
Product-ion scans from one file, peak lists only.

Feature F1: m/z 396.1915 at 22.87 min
[392.198, 3%];[396.191, 100%]

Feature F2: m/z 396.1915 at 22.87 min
[136.112, 100%];[188.060, 40%];[203.093, 46%];[265.142, 24%];[293.131, 96%];[309.161, 40%];[347.143, 24%];[351.158, 65%];[379.158, 55%];[380.165, 33%]

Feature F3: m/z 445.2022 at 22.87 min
[445.202, 100%]

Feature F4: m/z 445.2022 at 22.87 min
[122.097, 30%];[207.091, 54%];[208.096, 54%];[209.064, 33%];[244.151, 53%];[263.116, 95%];[322.113, 34%];[390.143, 88%];[408.185, 29%];[445.201, 100%]

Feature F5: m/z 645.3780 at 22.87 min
[645.379, 100%]

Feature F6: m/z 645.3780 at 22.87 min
[136.113, 25%];[158.095, 23%];[182.105, 21%];[222.131, 20%];[262.157, 18%];[365.224, 100%];[366.225, 17%];[427.277, 18%];[612.346, 31%];[645.379, 48%]

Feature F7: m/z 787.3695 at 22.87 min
[787.370, 100%]

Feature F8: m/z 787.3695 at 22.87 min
[120.071, 5%];[209.103, 7%];[407.082, 6%];[419.198, 9%];[420.197, 9%];[500.209, 4%];[755.339, 33%];[756.343, 42%];[757.337, 5%];[787.369, 100%]

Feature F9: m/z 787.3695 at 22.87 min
[137.055, 7%];[183.088, 3%];[419.188, 4%];[439.194, 6%];[701.306, 4%];[727.337, 4%];[755.334, 32%];[756.351, 15%];[757.344, 11%];[787.373, 100%]

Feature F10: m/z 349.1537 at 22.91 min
[349.153, 100%]

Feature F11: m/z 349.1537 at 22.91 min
[102.128, 100%];[136.110, 33%];[173.134, 43%];[182.083, 49%];[186.123, 37%];[209.106, 34%];[239.150, 46%];[268.100, 38%];[333.147, 31%];[336.682, 45%]

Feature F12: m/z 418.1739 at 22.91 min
[418.174, 100%]

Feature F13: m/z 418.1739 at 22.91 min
[107.083, 36%];[170.096, 97%];[210.110, 24%];[227.071, 72%];[246.095, 42%];[259.113, 38%];[281.091, 20%];[295.036, 69%];[325.145, 30%];[418.169, 100%]

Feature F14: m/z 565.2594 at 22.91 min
[565.260, 100%]

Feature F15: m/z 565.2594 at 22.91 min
[268.101, 4%];[271.108, 5%];[310.135, 4%];[324.157, 6%];[351.147, 36%];[352.150, 29%];[365.169, 9%];[381.194, 100%];[382.199, 29%];[383.207, 8%]

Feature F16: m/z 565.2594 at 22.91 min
[212.062, 14%];[267.102, 19%];[323.158, 16%];[351.143, 59%];[352.148, 32%];[381.194, 100%];[382.193, 12%];[434.154, 19%];[530.236, 11%];[547.198, 15%]

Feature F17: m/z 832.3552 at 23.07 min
[831.348, 14%];[832.353, 100%]

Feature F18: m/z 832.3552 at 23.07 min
[355.192, 15%];[408.171, 18%];[477.178, 19%];[516.715, 18%];[539.233, 20%];[698.256, 13%];[800.324, 16%];[814.337, 100%];[815.335, 39%];[816.358, 33%]

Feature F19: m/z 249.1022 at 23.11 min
[249.103, 100%]

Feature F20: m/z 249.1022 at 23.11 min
[179.064, 7%];[205.077, 24%];[206.077, 21%];[222.069, 2%];[230.087, 5%];[233.067, 17%];[234.077, 85%];[235.078, 12%];[246.071, 3%];[249.102, 100%]

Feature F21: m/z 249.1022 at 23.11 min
[119.086, 4%];[126.964, 7%];[205.075, 52%];[206.082, 30%];[233.049, 5%];[234.078, 59%];[235.077, 19%];[235.862, 4%];[249.102, 100%]

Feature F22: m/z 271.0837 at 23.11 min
[271.084, 100%]

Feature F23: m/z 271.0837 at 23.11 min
[103.074, 48%];[111.077, 50%];[118.058, 19%];[235.069, 69%];[243.847, 29%];[249.085, 100%];[264.101, 91%];[264.156, 21%];[265.099, 30%];[266.215, 17%]

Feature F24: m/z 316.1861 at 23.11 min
[316.186, 100%]

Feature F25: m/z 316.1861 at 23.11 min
[120.097, 29%];[136.106, 58%];[146.091, 54%];[151.083, 37%];[212.081, 51%];[251.150, 77%];[265.174, 100%];[293.677, 77%];[302.154, 28%];[313.162, 38%]

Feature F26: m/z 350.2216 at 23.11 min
[350.222, 100%]

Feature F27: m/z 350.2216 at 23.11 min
[102.127, 100%];[103.133, 5%];[154.067, 4%];[156.073, 3%];[219.098, 3%];[221.101, 5%];[239.156, 7%];[249.093, 5%];[253.126, 4%];[303.111, 4%]

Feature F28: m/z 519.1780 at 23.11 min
[519.178, 100%]

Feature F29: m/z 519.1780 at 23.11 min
[108.080, 87%];[124.112, 100%];[158.097, 44%];[204.108, 50%];[271.085, 65%];[272.083, 67%];[280.102, 86%];[396.664, 69%];[414.216, 92%];[434.725, 66%]

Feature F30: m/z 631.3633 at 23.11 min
[631.364, 100%]

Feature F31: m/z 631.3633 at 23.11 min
[136.113, 89%];[144.082, 38%];[160.103, 25%];[197.107, 33%];[347.176, 76%];[365.181, 100%];[366.185, 24%];[416.109, 23%];[488.280, 37%];[631.356, 40%]

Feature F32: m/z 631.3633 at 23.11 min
[136.113, 81%];[140.140, 61%];[159.096, 100%];[172.105, 46%];[199.079, 54%];[220.101, 43%];[224.121, 57%];[343.209, 40%];[365.180, 51%];[375.275, 52%]

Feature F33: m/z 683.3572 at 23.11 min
[683.358, 100%]

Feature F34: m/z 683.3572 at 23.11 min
[124.116, 14%];[261.134, 18%];[284.103, 13%];[519.756, 18%];[585.303, 14%];[588.305, 14%];[595.307, 20%];[655.299, 16%];[667.363, 23%];[683.356, 100%]

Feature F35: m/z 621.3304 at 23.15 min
[616.328, 4%];[617.336, 8%];[618.335, 5%];[619.326, 6%];[621.331, 100%]

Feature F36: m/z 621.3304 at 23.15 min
[109.063, 100%];[122.091, 77%];[124.113, 89%];[137.116, 51%];[159.105, 73%];[161.060, 92%];[182.098, 76%];[223.119, 48%];[251.101, 53%];[251.151, 87%]

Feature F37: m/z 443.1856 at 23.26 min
[443.186, 100%]

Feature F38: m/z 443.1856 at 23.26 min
[178.063, 5%];[205.076, 16%];[206.071, 5%];[233.073, 100%];[234.071, 35%];[248.088, 6%];[249.082, 4%];[275.120, 11%];[276.118, 8%];[366.217, 6%]

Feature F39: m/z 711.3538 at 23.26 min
[701.351, 1%];[702.353, 1%];[703.354, 1%];[704.361, 1%];[705.362, 1%];[706.362, 1%];[707.356, 1%];[708.357, 1%];[709.353, 1%];[711.354, 100%]

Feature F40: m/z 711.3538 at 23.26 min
[108.077, 4%];[137.065, 4%];[222.124, 5%];[236.147, 4%];[250.049, 4%];[330.131, 5%];[398.217, 4%];[417.183, 5%];[598.300, 6%];[711.350, 100%]

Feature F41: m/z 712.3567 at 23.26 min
[128.066, 8%];[144.077, 5%];[146.092, 9%];[222.087, 5%];[265.167, 5%];[318.117, 6%];[359.145, 4%];[420.195, 4%];[446.140, 6%];[712.361, 100%]

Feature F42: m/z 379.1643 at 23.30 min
[379.164, 100%]

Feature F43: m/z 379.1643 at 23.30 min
[122.095, 6%];[172.037, 6%];[265.125, 5%];[291.111, 23%];[293.126, 100%];[294.130, 20%];[319.143, 19%];[320.143, 5%];[347.135, 10%];[379.169, 9%]

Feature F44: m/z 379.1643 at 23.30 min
[122.096, 11%];[148.071, 7%];[172.039, 6%];[291.112, 20%];[293.128, 100%];[294.130, 25%];[295.136, 5%];[319.145, 27%];[347.134, 16%];[379.165, 8%]

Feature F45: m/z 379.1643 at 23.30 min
[130.065, 18%];[216.068, 23%];[243.066, 16%];[292.119, 18%];[293.128, 100%];[319.139, 15%];[324.143, 21%];[335.166, 69%];[336.173, 48%];[362.115, 17%]

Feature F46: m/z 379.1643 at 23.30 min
[107.083, 22%];[109.076, 15%];[226.090, 18%];[231.096, 13%];[264.156, 12%];[276.120, 15%];[293.127, 100%];[294.132, 28%];[319.140, 53%];[324.147, 14%]

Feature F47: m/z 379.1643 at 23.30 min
[160.075, 24%];[188.069, 38%];[224.087, 28%];[273.092, 22%];[291.118, 36%];[292.115, 20%];[293.124, 100%];[294.135, 23%];[319.138, 30%];[347.135, 58%]

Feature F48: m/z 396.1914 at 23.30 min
[395.195, 9%];[396.191, 100%]

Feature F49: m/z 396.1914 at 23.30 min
[147.078, 14%];[172.039, 13%];[218.093, 14%];[283.138, 13%];[291.110, 13%];[293.128, 100%];[294.127, 38%];[319.140, 43%];[347.142, 13%];[379.171, 26%]

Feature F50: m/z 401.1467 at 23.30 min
[398.140, 4%];[399.147, 1%];[401.146, 100%]

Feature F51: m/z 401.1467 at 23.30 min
[122.098, 7%];[123.099, 9%];[158.091, 11%];[195.879, 5%];[200.107, 56%];[200.178, 4%];[210.137, 12%];[352.899, 14%];[386.169, 8%];[401.145, 100%]

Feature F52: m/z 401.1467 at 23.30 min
[112.037, 37%];[174.088, 17%];[182.092, 72%];[220.081, 26%];[223.111, 22%];[223.137, 12%];[225.073, 32%];[242.111, 55%];[267.096, 44%];[401.152, 100%]

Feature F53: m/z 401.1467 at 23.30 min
[159.101, 69%];[212.121, 78%];[219.090, 100%]

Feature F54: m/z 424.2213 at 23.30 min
[424.221, 100%]

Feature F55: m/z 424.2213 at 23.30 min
[172.072, 52%];[205.089, 22%];[225.065, 30%];[292.120, 32%];[293.124, 100%];[319.137, 33%];[319.166, 27%];[337.138, 31%];[338.134, 26%];[380.169, 65%]

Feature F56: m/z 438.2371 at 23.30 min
[438.237, 100%]

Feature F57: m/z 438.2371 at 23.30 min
[157.091, 74%];[168.003, 46%];[180.095, 59%];[205.075, 100%];[211.083, 73%];[231.061, 34%];[274.092, 42%];[303.135, 43%];[347.142, 61%];[381.076, 63%]

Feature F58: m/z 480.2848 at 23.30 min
[480.285, 100%]

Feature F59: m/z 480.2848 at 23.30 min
[102.128, 100%];[103.132, 8%];[156.081, 3%];[181.078, 3%];[197.101, 1%];[222.107, 1%];[239.016, 3%];[379.660, 2%];[413.241, 1%];[421.124, 2%]

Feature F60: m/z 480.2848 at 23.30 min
[102.127, 100%];[103.131, 12%];[144.083, 3%];[186.093, 2%];[221.107, 3%];[249.026, 1%];[319.134, 1%];[377.075, 3%];[468.202, 1%]
